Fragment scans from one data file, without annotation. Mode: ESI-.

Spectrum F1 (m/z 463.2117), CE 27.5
Major, over 30%: 78.9580 152.9953
Moderate, 10 to 30%: 463.2115
Minor, up to 10%: 61.9873 96.9687 150.9797 153.9987 171.0060

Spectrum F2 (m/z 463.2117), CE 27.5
Major, over 30%: 78.9580 152.9953
Moderate, 10 to 30%: 463.2113
Minor, up to 10%: 96.9687 150.9797 153.9987 171.0060

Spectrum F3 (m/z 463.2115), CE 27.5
Major, over 30%: 78.9579 152.9953
Moderate, 10 to 30%: 463.2113
Minor, up to 10%: 96.9687 150.9795 153.9985 171.0061

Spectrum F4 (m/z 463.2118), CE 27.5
Major, over 30%: 78.9580 152.9953
Moderate, 10 to 30%: 463.2116
Minor, up to 10%: 96.9687 150.9796 153.9988 171.0060

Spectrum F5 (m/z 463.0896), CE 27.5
Major, over 30%: 209.1183 315.0154 330.0388 463.0839
Moderate, 10 to 30%: 124.0158 125.0238 227.1290 253.0935 259.0252 271.0254 287.0204 331.0452
Minor, up to 10%: 59.0133 71.0135 83.0500 89.0236 101.0235 151.0033 160.0161 161.0239 175.0397 203.0350 210.1217 215.0351 231.0305 243.0299 301.0356 316.0205

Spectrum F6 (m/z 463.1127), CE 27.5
Major, over 30%: 149.0004 194.9885 463.1129
Minor, up to 10%: 59.0126 62.9630 78.9580 96.9591 150.0038 195.9914 217.0033

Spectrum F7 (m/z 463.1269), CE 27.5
Major, over 30%: 125.0237 133.0288 161.0239 315.0153 330.0388 463.1306
Moderate, 10 to 30%: 59.0126 124.0159 135.0446 209.1183 259.0251 263.1292 271.0253 287.0199 301.0352 316.0223 331.0454
Minor, up to 10%: 71.0128 75.0076 139.0394 160.0160 175.0395 179.0345 203.0348 227.1291 243.0301 300.0280 323.0770

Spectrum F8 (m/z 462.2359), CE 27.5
Major, over 30%: 61.9872
Minor, up to 10%: 59.0127 78.9579 152.9954 227.1284

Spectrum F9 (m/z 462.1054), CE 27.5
Major, over 30%: 75.0076 195.0298 228.0405 229.0509 255.0521 462.1064
Moderate, 10 to 30%: 59.0126 71.0127 72.9920 109.0287 146.0242 153.0190 227.0347 254.0214 255.0294 256.0343 299.0446 315.0723
Minor, up to 10%: 73.0283 89.0234 101.0233 152.0111 226.0273 252.0306 256.0570 271.0207 281.0335 342.0334

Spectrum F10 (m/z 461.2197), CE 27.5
Major, over 30%: 109.0287 152.9954 153.0188 207.1026 225.1134 461.2146
Moderate, 10 to 30%: 59.0126 78.9580 109.0650 163.1124 253.0931
Minor, up to 10%: 71.0127 83.0128 89.0233 95.0129 97.0286 101.0235 111.0080 123.0081 124.0159 135.0810 152.0109 181.1231 208.1056 209.1185 226.1159 307.1917 325.2028

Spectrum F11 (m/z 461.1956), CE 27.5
Major, over 30%: 78.9580 152.9953
Moderate, 10 to 30%: 461.1964
Minor, up to 10%: 59.0126 96.9596 96.9687 109.0650 150.9797 153.9987 171.0061 207.1026 225.1132

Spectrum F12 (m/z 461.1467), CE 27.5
Major, over 30%: 123.0444 145.0289 153.0551 207.1026 225.1133 255.0303 307.0831
Moderate, 10 to 30%: 59.0126 71.0127 109.0651 117.0338 119.0494 137.0238 163.0397 163.1124 175.0399 253.0932 281.0673 283.0253
Minor, up to 10%: 93.0336 101.0236 146.0362 160.0161 179.0708 284.0318 298.0485 308.0858 446.0857

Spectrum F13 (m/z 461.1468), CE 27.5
Major, over 30%: 123.0444 145.0289 153.0552 207.1025 225.1133 307.0830
Moderate, 10 to 30%: 59.0126 109.0650 117.0338 119.0495 137.0238 160.0161 163.0396 163.1124 175.0397 253.0930 255.0303 281.0672 283.0256 461.1447
Minor, up to 10%: 71.0127 93.0336 101.0236 146.0367 179.0705 308.0864 337.0937 446.0861

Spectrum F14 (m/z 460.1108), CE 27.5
Major, over 30%: 115.0029 133.0136
Moderate, 10 to 30%: 71.0127
Minor, up to 10%: 72.9920 89.0235 117.0186 118.0289 133.0500 134.0168 146.0243

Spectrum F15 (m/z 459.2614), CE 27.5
Major, over 30%: 59.0127
Moderate, 10 to 30%: 399.2395
Minor, up to 10%: 60.0160 71.0127 73.0285 85.0285 89.0234 101.0235 113.0236 161.0452 325.2031 400.2442 459.2579

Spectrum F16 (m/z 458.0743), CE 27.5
Major, over 30%: 187.0399 243.0303 287.0205 458.0741
Moderate, 10 to 30%: 215.0351 296.0209
Minor, up to 10%: 59.0128 143.0497 159.0446 171.0449 185.0240 186.0326 188.0432 197.0248 199.0399 213.0194 214.0268 226.0272 241.0148 242.0225 242.0826 244.0336 245.0092 281.0341 288.0237 310.0369 329.0310 431.0621

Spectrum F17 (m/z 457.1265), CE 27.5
Major, over 30%: 118.0290 146.0242
Moderate, 10 to 30%: 96.9591 250.0513 277.0623
Minor, up to 10%: 59.0126 71.0126 76.0182 88.9871 89.0235 93.8564 96.9533 101.0237 121.0295 144.1807 147.0278 148.0399 174.0386 222.0552 223.0394 249.0432 251.0538 268.0625 278.0655 286.8167 295.0786

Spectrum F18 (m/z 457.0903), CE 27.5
Major, over 30%: 266.0339 294.0291
Moderate, 10 to 30%: 183.0324 193.0407 194.0248 221.0358 238.0387 295.0354 457.0897
Minor, up to 10%: 59.0127 96.9592 155.0373 160.0162 171.0323 186.0193 188.0117 209.0359 210.0434 211.0275 212.0352 214.0148 215.0218 222.0430 237.0308 239.0227 240.0303 249.0308 267.0406

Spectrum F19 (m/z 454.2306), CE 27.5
Major, over 30%: 61.9872
Minor, up to 10%: 59.0127 60.0160 61.0168 71.0127 89.0234 101.0235 394.2426

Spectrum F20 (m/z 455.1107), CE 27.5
Major, over 30%: 248.0356 275.0468 292.0498
Moderate, 10 to 30%: 59.0127 172.0037 220.0407 247.0515 276.0519 455.1097
Minor, up to 10%: 61.9873 71.0127 85.0284 89.0234 96.9590 101.0235 125.0235 153.0186 164.0502 176.0499 177.0448 192.0447 203.0608 219.0564 231.0559 237.0447 249.0383 274.0388 293.0538

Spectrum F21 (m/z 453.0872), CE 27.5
Major, over 30%: 96.9591 453.0871
Minor, up to 10%: 79.9563 125.0237 269.0825 283.0987

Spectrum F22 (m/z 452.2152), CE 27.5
Major, over 30%: 61.9872
Moderate, 10 to 30%: 59.0127
Minor, up to 10%: 60.0161 61.0170 71.0126 73.0285 85.0286 96.9594 101.0235 102.0271 113.0237 161.0455 391.2322 392.2329

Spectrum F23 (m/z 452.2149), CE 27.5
Major, over 30%: 59.0127 61.9872
Minor, up to 10%: 60.0160 61.0169 71.0127 101.0236 113.0238 161.0451 392.2377

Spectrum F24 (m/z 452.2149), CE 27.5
Major, over 30%: 61.9872
Minor, up to 10%: 59.0127 71.0127 96.9593 101.0234 123.0443 137.0238 153.0187 154.0226 168.0417 289.1093 290.1120 392.2302

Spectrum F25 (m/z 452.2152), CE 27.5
Major, over 30%: 61.9872
Minor, up to 10%: 59.0127 60.0161 61.0169 71.0127

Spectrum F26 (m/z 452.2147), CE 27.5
Major, over 30%: 61.9872
Moderate, 10 to 30%: 59.0127 393.1771
Minor, up to 10%: 60.0161 61.0169 71.0128 73.0284 85.0284 89.0233 101.0235 103.0391 113.0237 119.0341 125.0237 143.0343 161.0456 163.0609 205.0719 247.1195 392.2289

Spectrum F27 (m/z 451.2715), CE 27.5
Major, over 30%: 125.0601 143.0708 209.1183 307.1923 325.2028
Moderate, 10 to 30%: 127.0758 185.1181 197.1183 326.2062 451.2716
Minor, up to 10%: 59.0126 61.9871 71.0128 72.9921 83.0492 84.0207 97.0650 125.0966 144.0740 153.0917 155.1075 163.1123 171.1024 178.0997 210.1215 238.1218 289.1821 308.1956

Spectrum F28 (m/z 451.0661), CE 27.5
Major, over 30%: 191.0559 353.0878
Moderate, 10 to 30%: 96.9592 135.0447 179.0348
Minor, up to 10%: 59.0126 71.0127 78.9582 85.0285 87.0077 89.0235 93.0336 96.9683 111.0446 116.9689 127.0395 134.0368 155.0349 161.0244 173.0451 177.9966 180.0390 192.0595 202.9676 354.0922

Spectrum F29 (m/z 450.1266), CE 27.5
Major, over 30%: 61.9872
Minor, up to 10%: 59.0127 71.0128 89.0235 93.0338 101.0236 107.0132 109.0284 125.0239 135.0445 136.0481 139.0397 151.0034 152.0064 166.0630 177.0188 189.0190 210.0531 217.0143 225.0768 283.0629 287.0578 288.0596 311.0571 357.0622 387.1310 389.2204 390.2226

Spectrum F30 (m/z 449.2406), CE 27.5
Major, over 30%: 59.0127 389.2193
Moderate, 10 to 30%: 71.0127 85.0285 101.0235 161.0451
Minor, up to 10%: 57.0334 60.0160 61.9872 72.9920 73.0284 83.0128 89.0234 99.0079 107.0129 113.0236 119.0343 125.0237 151.0033 152.0110 159.0293 165.0190 178.9983 179.0562 243.0664 269.0462 287.0569 390.2228

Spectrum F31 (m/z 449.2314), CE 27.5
Major, over 30%: 78.9580 152.9953
Moderate, 10 to 30%: 449.2318
Minor, up to 10%: 59.0127 61.9872 96.9687 150.9795 153.9987 171.0060

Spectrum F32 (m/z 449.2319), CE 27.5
Major, over 30%: 78.9580 152.9953
Moderate, 10 to 30%: 449.2319
Minor, up to 10%: 59.0127 96.9687 116.9280 150.9798 153.9986 171.0061

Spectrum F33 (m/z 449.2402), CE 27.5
Major, over 30%: 59.0127
Minor, up to 10%: 71.0128 73.0285 85.0287 89.0234 101.0236 113.0239 161.0453 389.2191 433.2114

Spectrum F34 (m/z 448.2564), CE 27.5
Major, over 30%: 61.9872
Moderate, 10 to 30%: 161.0239
Minor, up to 10%: 59.0126 78.9579 116.9279 133.0287 135.0446 152.9954 287.2238 333.2058

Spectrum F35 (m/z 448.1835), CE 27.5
Major, over 30%: 59.0127 61.9872
Moderate, 10 to 30%: 173.0451
Minor, up to 10%: 60.0161 71.0127 83.0128 85.0286 89.0234 93.0335 101.0236 109.0288 113.0234 119.0342 125.0238 135.0445 151.0033 161.0448 179.0561 193.0141 227.1655 231.0667 259.0617 269.0466 269.1777 287.0571 329.0680 388.2076 389.2201

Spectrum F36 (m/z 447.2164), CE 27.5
Major, over 30%: 78.9580 152.9953
Moderate, 10 to 30%: 447.2157
Minor, up to 10%: 59.0127 72.9921 96.9687 150.9795 153.9988 171.0062 331.1897

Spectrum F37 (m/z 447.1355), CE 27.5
Major, over 30%: 78.9580 447.1354
Moderate, 10 to 30%: 149.0004
Minor, up to 10%: 59.0126 62.9630 71.0127 96.9592 96.9687 152.9954 158.9249 179.0111 205.1596 331.1909 387.2047 417.1267 431.1039

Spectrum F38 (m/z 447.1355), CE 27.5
Major, over 30%: 78.9580 447.1353
Moderate, 10 to 30%: 149.0004
Minor, up to 10%: 59.0127 61.9871 62.9631 69.9783 96.9685 152.9955 158.9251 179.0112 205.1591 347.0832 417.1267 431.1035

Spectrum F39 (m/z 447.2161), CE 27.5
Major, over 30%: 78.9580 152.9953
Moderate, 10 to 30%: 447.2163
Minor, up to 10%: 59.0127 96.9687 150.9796 153.9989 171.0059

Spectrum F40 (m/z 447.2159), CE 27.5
Major, over 30%: 78.9579 152.9953
Moderate, 10 to 30%: 447.2159
Minor, up to 10%: 59.0127 61.9873 96.9686 150.9794 153.9988 171.0060 293.2137 331.1882

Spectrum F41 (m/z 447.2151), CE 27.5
Major, over 30%: 78.9580 152.9953
Moderate, 10 to 30%: 59.0127 447.2153
Minor, up to 10%: 61.9873 71.0128 96.9687 150.9796 153.9989 161.0446 171.0060 387.2021

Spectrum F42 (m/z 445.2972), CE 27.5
Major, over 30%: 161.0240 445.2970
Moderate, 10 to 30%: 133.0289
Minor, up to 10%: 59.0126 71.0125 121.0287 134.0370 135.0446 137.0238 139.0398 162.0273 178.0266 179.0345

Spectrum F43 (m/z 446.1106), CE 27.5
Major, over 30%: 59.0127 153.0190 195.0298 255.0516
Moderate, 10 to 30%: 109.0287 152.0111 315.0732 387.2038
Minor, up to 10%: 71.0127 73.0283 85.0285 89.0236 101.0234 111.0079 113.0239 119.0342 123.0082 123.0445 124.0160 151.0394 154.0225 161.0455 167.0345 196.0331 225.0403 256.0556 284.0343 285.0411

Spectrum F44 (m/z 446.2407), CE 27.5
Major, over 30%: 61.9872
Minor, up to 10%: 59.0127 78.9580 152.9954

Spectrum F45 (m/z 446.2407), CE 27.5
Major, over 30%: 61.9872
Moderate, 10 to 30%: 78.9580
Minor, up to 10%: 59.0126 96.9685 149.0005 152.9955 179.0110 431.1048

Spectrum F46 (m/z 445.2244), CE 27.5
Major, over 30%: 109.0287 153.0189 445.2242
Moderate, 10 to 30%: 152.0111 309.2079
Minor, up to 10%: 59.0127 61.9872 67.0179 71.0128 78.9579 83.0129 89.0236 95.0129 96.9592 108.0209 111.0079 123.0080 124.0159 139.0029 151.0031 153.0921 154.0223 165.1285 247.2066 291.1971 310.2118 401.2340 427.2142

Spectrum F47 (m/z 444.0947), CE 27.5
Major, over 30%: 255.0304 444.0947
Moderate, 10 to 30%: 59.0127 209.1183 236.0356 264.0308 265.0385 266.0463
Minor, up to 10%: 71.0127 85.0286 89.0234 101.0234 113.0235 161.0450 171.0446 192.0451 199.0410 211.0405 226.0274 227.0347 229.0145 237.0423 253.0932 256.0338 267.0485 269.0457 282.0409 385.1882

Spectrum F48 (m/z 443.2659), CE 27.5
Major, over 30%: 59.0127
Moderate, 10 to 30%: 96.9592 309.2082
Minor, up to 10%: 60.0162 61.9873 78.9582 89.0237 91.0390 111.0810 197.1185 291.1979 310.2129 383.1200

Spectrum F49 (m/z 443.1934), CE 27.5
Major, over 30%: 443.1935
Moderate, 10 to 30%: 59.0127 71.0127 89.0234 101.0235
Minor, up to 10%: 55.0177 57.0333 58.0048 72.0159 72.9921 73.0283 83.0127 83.0491 85.0285 87.0077 95.0128 96.9591 99.0077 113.0237 114.0799 119.0343 123.0815 161.0451 189.1279 237.1492 281.1403 425.9873 433.8593

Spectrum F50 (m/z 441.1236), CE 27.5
Major, over 30%: 96.9592 167.0016 441.1235
Moderate, 10 to 30%: 79.9563 95.9513
Minor, up to 10%: 59.0126 71.0127 80.9643 89.0237 101.0238 109.0289 110.9749 136.9908 141.9573 165.0553 168.0048 179.0345 179.0712 190.0269 193.0504 243.0663 273.0451 287.0612 303.0561 353.2334 361.1670 395.0821 426.1011

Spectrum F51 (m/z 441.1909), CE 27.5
Major, over 30%: 441.1906
Minor, up to 10%: 53.9337 59.0125 78.9995 87.0081 96.9592 101.0235 109.0284 169.8424

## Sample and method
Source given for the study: Macadamia ternifolia
Instrument: Q Exactive
Project: Reference metabolome of Macadamia ternifolia, several tissues, redundant spectra removed
